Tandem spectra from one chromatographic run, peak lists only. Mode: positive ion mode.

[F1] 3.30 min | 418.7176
peak 84.0404 21
peak 86.0923 64
peak 102.0510 22
peak 110.0676 24
peak 120.0778 26
peak 129.0992 30
peak 142.1198 18
peak 187.1438 100
peak 201.1227 22
peak 215.1388 22

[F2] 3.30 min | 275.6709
peak 86.0919 48
peak 110.0682 100
peak 111.0702 17
peak 120.0755 24
peak 162.1001 25
peak 166.0593 31
peak 181.1064 21
peak 207.1212 29
peak 209.1014 20
peak 235.1190 73

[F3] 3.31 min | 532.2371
peak 70.0594 50
peak 84.0400 29
peak 84.0756 32
peak 86.0922 47
peak 102.0512 29
peak 110.0680 50
peak 129.0998 81
peak 132.0992 29
peak 186.1219 27
peak 291.1449 100

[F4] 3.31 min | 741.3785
peak 70.0596 27
peak 129.0995 22
peak 183.1476 25
peak 201.1186 25
peak 230.1123 27
peak 231.0981 23
peak 302.1353 41
peak 325.1891 100
peak 399.1886 27
peak 440.2497 48

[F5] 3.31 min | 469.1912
peak 70.0602 44
peak 84.0765 49
peak 86.0916 45
peak 104.0492 30
peak 110.0679 52
peak 120.0773 53
peak 129.1002 70
peak 136.0728 100
peak 159.0879 28
peak 201.1239 31

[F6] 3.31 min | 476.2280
peak 86.0922 40
peak 102.0506 21
peak 120.0778 17
peak 129.0993 28
peak 141.0990 14
peak 147.1108 14
peak 156.1000 17
peak 187.0701 21
peak 201.1222 100
peak 294.1836 20

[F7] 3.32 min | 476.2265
peak 84.0765 12
peak 86.0919 45
peak 102.0514 25
peak 120.0774 17
peak 129.0996 27
peak 156.1008 17
peak 159.0748 18
peak 187.0705 18
peak 201.1222 100
peak 294.1807 17

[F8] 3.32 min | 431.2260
peak 84.0765 31
peak 86.0921 57
peak 102.0501 24
peak 129.0988 36
peak 130.0839 25
peak 141.0997 21
peak 187.0891 26
peak 201.1228 100
peak 215.0823 30
peak 298.1236 21

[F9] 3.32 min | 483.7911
peak 84.0766 22
peak 86.0919 50
peak 110.0678 21
peak 129.0993 91
peak 136.0729 29
peak 169.0962 26
peak 175.1157 32
peak 271.1760 21
peak 456.2933 100
peak 457.2953 29

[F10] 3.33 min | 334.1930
peak 84.0761 36
peak 86.0911 35
peak 110.0685 33
peak 120.0777 42
peak 130.0839 38
peak 136.0732 100
peak 147.1114 40
peak 239.1131 87
peak 251.1045 37
peak 322.1531 35

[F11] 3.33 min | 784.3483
peak 70.0609 22
peak 86.0924 22
peak 212.1018 100
peak 231.0627 33
peak 325.1894 57
peak 345.1042 60
peak 539.1718 42
peak 556.1981 38
peak 624.2619 21
peak 669.2877 46

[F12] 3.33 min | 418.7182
peak 70.0603 42
peak 84.0763 31
peak 86.0911 100
peak 102.0507 24
peak 110.0673 40
peak 120.0778 33
peak 129.0997 63
peak 187.1432 96
peak 201.1245 73
peak 215.1392 27

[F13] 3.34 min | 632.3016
peak 70.0601 54
peak 86.0919 22
peak 102.0509 24
peak 172.0599 20
peak 203.1027 100
peak 266.1132 84
peak 335.1727 35
peak 363.1666 35
peak 448.2585 20
peak 476.2518 20

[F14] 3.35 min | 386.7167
peak 70.0597 22
peak 84.0765 24
peak 86.0919 46
peak 120.0787 17
peak 129.0990 36
peak 136.0727 100
peak 147.1102 29
peak 173.1273 62
peak 235.1420 22
peak 310.1772 20

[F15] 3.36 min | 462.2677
peak 70.0605 67
peak 84.0772 29
peak 86.0918 84
peak 110.0675 100
peak 120.0773 41
peak 129.0977 46
peak 136.0742 56
peak 187.1055 31
peak 201.1230 63
peak 215.1373 67

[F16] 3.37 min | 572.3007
peak 70.0602 50
peak 84.0766 26
peak 86.0917 45
peak 129.0998 100
peak 203.1020 80
peak 216.1346 23
peak 230.1140 23
peak 231.0970 63
peak 313.1861 27
peak 442.2299 27

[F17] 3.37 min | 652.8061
peak 70.0610 25
peak 84.0760 26
peak 86.0920 26
peak 129.0997 100
peak 147.1111 23
peak 213.0871 26
peak 226.1182 32
peak 244.1288 22
peak 415.1673 17
peak 544.2057 25

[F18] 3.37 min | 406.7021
peak 86.0915 52
peak 110.0674 39
peak 129.0991 25
peak 136.0724 32
peak 166.0598 26
peak 173.0900 24
peak 197.1270 26
peak 215.1384 30
peak 235.1187 100
peak 251.0992 24

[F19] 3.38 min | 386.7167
peak 70.0591 20
peak 84.0758 19
peak 86.0914 49
peak 110.0686 23
peak 129.0990 25
peak 130.0824 21
peak 136.0728 100
peak 147.1117 28
peak 173.1271 61
peak 310.1779 21

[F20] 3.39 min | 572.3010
peak 70.0604 51
peak 84.0759 25
peak 86.0919 28
peak 129.0995 100
peak 203.1018 79
peak 216.1342 37
peak 230.1145 23
peak 231.0971 58
peak 313.1889 38
peak 442.2318 43

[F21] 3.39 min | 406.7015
peak 70.0601 34
peak 86.0920 51
peak 102.0512 29
peak 110.0677 84
peak 120.0755 26
peak 129.0997 32
peak 136.0734 80
peak 166.0597 40
peak 215.1386 35
peak 235.1183 100

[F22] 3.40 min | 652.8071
peak 84.0753 21
peak 86.0923 21
peak 129.0993 100
peak 147.1100 18
peak 226.1178 41
peak 276.1546 23
peak 344.1240 20
peak 544.2049 23
peak 651.2731 21
peak 652.8029 19

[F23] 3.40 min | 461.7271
peak 70.0599 63
peak 84.0397 48
peak 86.0921 71
peak 102.0507 58
peak 110.0678 100
peak 120.0772 59
peak 136.0737 66
peak 201.1227 51
peak 215.1371 47
peak 267.1137 42

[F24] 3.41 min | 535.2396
peak 70.0606 63
peak 84.0397 30
peak 86.0921 75
peak 102.0499 41
peak 110.0683 87
peak 120.0770 99
peak 129.0995 59
peak 136.0722 44
peak 157.0955 38
peak 235.1078 100

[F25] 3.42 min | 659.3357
peak 86.0921 32
peak 101.0674 17
peak 102.0501 18
peak 132.0995 17
peak 202.0839 17
peak 230.0771 100
peak 298.1406 21
peak 299.1702 26
peak 317.1829 17
peak 343.1606 22

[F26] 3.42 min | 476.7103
peak 86.0920 89
peak 110.0690 52
peak 120.0772 36
peak 129.0988 67
peak 159.0892 87
peak 170.0587 69
peak 183.1109 37
peak 201.1223 100
peak 215.1379 55
peak 243.1329 37

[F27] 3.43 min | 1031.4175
peak 234.1118 46
peak 245.0784 40
peak 312.1607 30
peak 340.1505 26
peak 360.1036 64
peak 455.1795 100
peak 584.2197 58
peak 681.2396 35
peak 699.2463 89
peak 700.2475 32

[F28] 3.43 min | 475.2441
peak 86.0918 75
peak 110.0671 39
peak 120.0778 27
peak 129.0995 49
peak 159.0898 61
peak 170.0589 60
peak 201.1229 100
peak 215.1379 36
peak 229.1184 40
peak 243.1339 35

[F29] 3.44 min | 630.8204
peak 70.0598 42
peak 86.0921 28
peak 110.0675 24
peak 136.0728 32
peak 201.1233 17
peak 203.1014 59
peak 215.1377 100
peak 266.1133 50
peak 335.1710 28
peak 363.1672 21

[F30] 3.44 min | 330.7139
peak 70.0603 30
peak 86.0913 40
peak 110.0202 22
peak 110.0660 18
peak 120.0775 100
peak 129.0975 33
peak 197.1007 18
peak 215.0827 35
peak 232.1401 72
peak 257.0896 18

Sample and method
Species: Homo sapiens
Mass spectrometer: maXis
Study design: Longitudinal sputum samples from six adults with cystic fibrosis were collected over about a year through stable periods, exacerbations and antibiotic treatment. The study examines how the microbiome and metabolome change over time and across disease states.
Sample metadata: material: sputum; clinical group: cystic fibrosis; extract: ethyl acetate and methanol; method: Bruker maXis Impact II, C18 reversed-phase LC-MS/MS
Data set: Longitudinal CF Sputum Samples
Accession: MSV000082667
